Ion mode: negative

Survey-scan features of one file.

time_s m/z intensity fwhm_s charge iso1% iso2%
1353 321.156 1.5e3 17 - - -
1356 1214.684 2.6e3 324 - - -
1356 395.112 2.2e3 912 - - -
1361 276.921 1.2e3 281 - - -
1361 1265.990 1.0e3 408 - - -
1364 418.209 3.8e3 28 1 17 -
1364 903.245 3.7e3 48 1 41 -
1364 546.049 1.2e3 317 - - -
1367 625.143 4.4e3 14 1 24 -
1367 671.149 1.0e3 17 - - -
1372 443.120 1.7e3 14 - - -
1372 387.167 1.1e3 20 - - -
1372 931.307 1.0e3 12 - - -
1375 423.152 1.7e3 17 - - -
1378 314.950 1.5e3 324 - - -
1381 463.256 1.3e3 18 - - -
1384 491.142 1.3e4 18 1 19 3
1384 740.200 4.5e3 15 1 39 -
1384 559.130 3.0e3 18 1 21 -
1384 727.248 1.8e3 12 - - -
1384 665.107 1.7e3 18 - - -
1384 613.228 1.7e3 15 - - -
1387 478.061 2.5e3 842 1 20 -
1387 403.162 1.2e3 55 - - -
1390 571.226 1.5e3 20 - - -
1390 437.204 1.2e3 12 - - -
1393 277.130 2.7e3 23 - - -
1393 389.107 1.3e3 18 - - -
1393 321.120 1.3e3 23 - - -
1402 385.151 1.6e3 17 - - -
1405 771.201 7.0e3 14 1 33 12
1405 625.143 3.8e3 14 1 34 -
1405 355.104 2.1e3 20 - - -
1405 426.135 1.2e3 306 - - -
1405 401.110 1.0e3 20 - - -
1407 627.244 2.8e3 17 1 28 -
1407 495.200 2.3e3 14 - - -
1407 641.260 1.7e3 14 - - -
1410 391.198 3.3e3 17 - - -
1410 503.176 1.6e3 17 - - -
1413 435.188 6.4e3 17 1 21 -
1413 484.078 3.1e3 324 - - -
1413 728.275 1.5e3 290 - - -
1416 554.191 1.4e3 14 - - -
1416 453.102 1.1e3 17 - - -
1419 385.115 7.0e3 20 1 18 -
1419 431.120 2.6e3 17 - - -
1419 222.765 1.3e3 211 - - -
1419 361.223 1.3e3 14 - - -
1419 795.372 1.1e3 321 - - -
1419 1137.664 1.1e3 195 - - -
1419 658.043 1.0e3 241 - - -
1422 461.167 9.0e3 20 1 23 -
1422 370.115 2.6e3 14 - - -
1422 529.155 1.7e3 20 - - -
1422 635.132 1.3e3 17 - - -
1424 354.937 3.7e3 843 - - -
1424 365.183 1.1e3 23 - - -
1424 571.074 1.1e3 319 - - -
1427 468.152 5.4e3 17 1 24 -
1427 1213.680 3.0e3 903 - - -
1427 536.140 1.3e3 11 - - -
1433 787.269 2.5e3 14 - - -
1436 416.908 1.9e3 299 - - -
1439 439.183 1.3e4 14 1 16 -
1439 444.091 2.2e3 909 - - -
1439 507.171 2.0e3 14 - - -
1439 613.148 1.5e3 17 - - -
1439 393.177 1.5e3 20 - - -
1442 174.052 1.7e3 631 - - -
1444 329.699 1.4e3 324 - - -
1447 771.202 8.9e3 15 1 34 -
1450 464.909 1.9e3 325 - - -
1450 752.329 1.7e3 12 - - -
1450 668.254 1.6e3 811 - - -
1454 655.239 2.0e3 15 - - -
1454 481.266 9.8e2 29 - - -
1456 509.225 1.2e4 18 1 24 -
1456 577.213 2.3e3 18 - - -
1456 683.190 1.5e3 15 - - -
1456 463.219 1.2e3 18 - - -
1459 685.187 1.1e3 15 - - -
1462 307.140 2.8e3 20 - - -
1465 442.927 1.7e3 329 1 23 -
1465 365.182 1.3e3 19 - - -
1465 572.066 1.1e3 79 - - -
1468 266.965 4.0e3 989 - - -
1468 440.929 3.2e3 910 - - -
1468 1319.657 1.5e3 279 - - -
1470 413.149 3.1e3 14 1 28 -
1470 302.234 2.6e3 16 - - -
1470 887.251 9.8e2 45 1 47 -
1473 403.162 7.4e3 16 1 16 -
1473 698.217 1.6e3 328 - - -
1473 628.264 1.6e3 16 - - -
1473 471.149 1.5e3 16 - - -
1476 536.254 2.4e3 14 - - -
1476 222.765 1.4e3 107 - - -
1478 329.088 1.8e3 22 - - -
1478 355.104 1.5e3 19 - - -
1481 460.914 2.8e3 328 - - -
1484 349.106 5.7e3 474 - - -
1484 162.954 3.3e3 289 - - -
1484 419.122 1.8e3 16 - - -
1484 1145.623 1.2e3 22 - - -
1489 385.115 7.6e3 19 1 19 -
1489 431.121 2.5e3 16 1 20 -
1495 539.235 1.5e3 18 - - -
1495 316.948 1.5e3 319 - - -
1497 943.318 5.8e3 987 - - -
1497 862.208 3.1e3 12 1 41 -
1497 613.179 2.6e3 15 - - -
1497 1100.690 2.1e3 856 - - -
1497 391.162 1.9e3 22 - - -
1497 369.123 1.0e3 19 - - -
1499 431.193 1.2e4 20 1 24 -
1499 499.181 1.7e3 20 - - -
1499 437.667 1.5e3 402 - - -
1499 302.234 1.5e3 17 - - -
1502 743.291 2.6e3 12 1 26 -
1502 605.158 1.6e3 15 - - -
1504 817.208 1.5e3 14 - - -
1504 571.226 1.4e3 22 - - -
1507 445.170 8.0e3 17 1 15 -
1507 771.202 4.6e3 12 - - -
1507 680.288 3.4e3 17 1 30 -
1509 551.147 6.1e3 19 1 25 67
1509 887.251 5.0e3 12 1 37 -
1509 513.158 2.3e3 19 - - -
1509 188.592 2.3e3 19 - - -
1509 367.154 1.7e3 21 - - -
1509 619.136 1.4e3 12 - - -
1509 125.728 1.0e3 10 - - -
1511 625.143 2.2e3 12 - - -
1511 109.481 1.0e3 82 - - -
1514 1029.151 2.9e3 37 - - -
1514 841.115 1.0e3 49 - - -
1514 1322.658 1.0e3 115 - - -
1516 821.118 3.1e3 49 - - -
1516 219.966 2.6e3 163 - - -
1516 337.093 1.6e3 16 - - -
1516 741.135 1.5e3 37 - - -
1516 185.299 1.2e3 30 - - -
1516 740.179 1.0e3 59 - - -
1516 1092.310 1.0e3 30 - - -
1518 858.322 3.5e3 16 - - -
1518 609.148 3.1e3 14 - - -
1518 1051.294 1.9e3 477 - - -
1518 878.171 1.7e3 39 - - -
1518 872.152 1.7e3 27 - - -
1518 763.173 1.3e3 44 1 50 -
1521 777.168 1.4e4 46 1 34 31
1521 247.066 1.1e4 46 3 30 -
1521 825.153 2.0e3 49 1 47 -
1521 290.944 1.5e3 399 - - -
1521 300.028 1.2e3 35 - - -
1523 961.163 1.1e4 51 1 44 75
1523 741.157 8.5e3 25 - - -
1523 964.164 3.3e3 46 1 60 -
1523 845.157 2.8e3 42 - - -
1523 242.944 2.3e3 584 - - -
1523 1031.150 1.9e3 39 - - -
1523 640.263 1.7e3 14 - - -
1523 840.109 1.5e3 37 - - -
1523 983.144 1.4e3 49 - - -
1523 847.153 1.1e3 16 - - -
1525 760.827 3.7e3 11 1 41 -
1525 1090.304 3.2e3 51 1 60 -
1525 823.116 3.0e3 51 1 40 -
1525 917.156 2.9e3 34 - - -
1525 763.344 1.7e3 16 - - -
1525 427.595 1.5e3 32 - - -
1525 755.206 1.5e3 9 - - -
1527 923.174 2.4e3 39 1 46 -
1527 1109.305 2.2e3 9 - - -
1527 346.678 1.3e3 25 - - -
1527 799.151 1.2e3 49 - - -
1527 822.120 1.1e3 46 - - -
1527 913.327 1.1e3 11 - - -
1530 871.150 4.6e3 42 - - -
1530 877.168 4.1e3 46 - - -
1530 857.192 3.7e3 49 1 26 -
1530 739.176 3.0e3 49 - - -
1530 509.225 2.6e3 16 - - -
1530 452.114 1.8e3 16 - - -
1530 780.168 1.6e3 39 - - -
1530 1030.154 1.2e3 37 - - -
1530 741.087 1.0e3 39 - - -
1530 247.735 9.8e2 14 - - -
1530 661.386 9.7e2 40 - - -
1532 697.287 1.7e3 13 - - -
1532 180.973 1.6e3 329 - - -
1532 729.329 1.1e3 39 1 50 -
1534 325.097 4.5e3 14 - - -
1534 944.321 2.5e3 476 - - -
1534 248.961 1.4e3 326 - - -
1534 591.059 1.4e3 225 - - -
1534 804.187 1.3e3 27 - - -
1537 335.078 3.5e3 16 - - -
1537 761.344 2.1e3 37 1 46 -
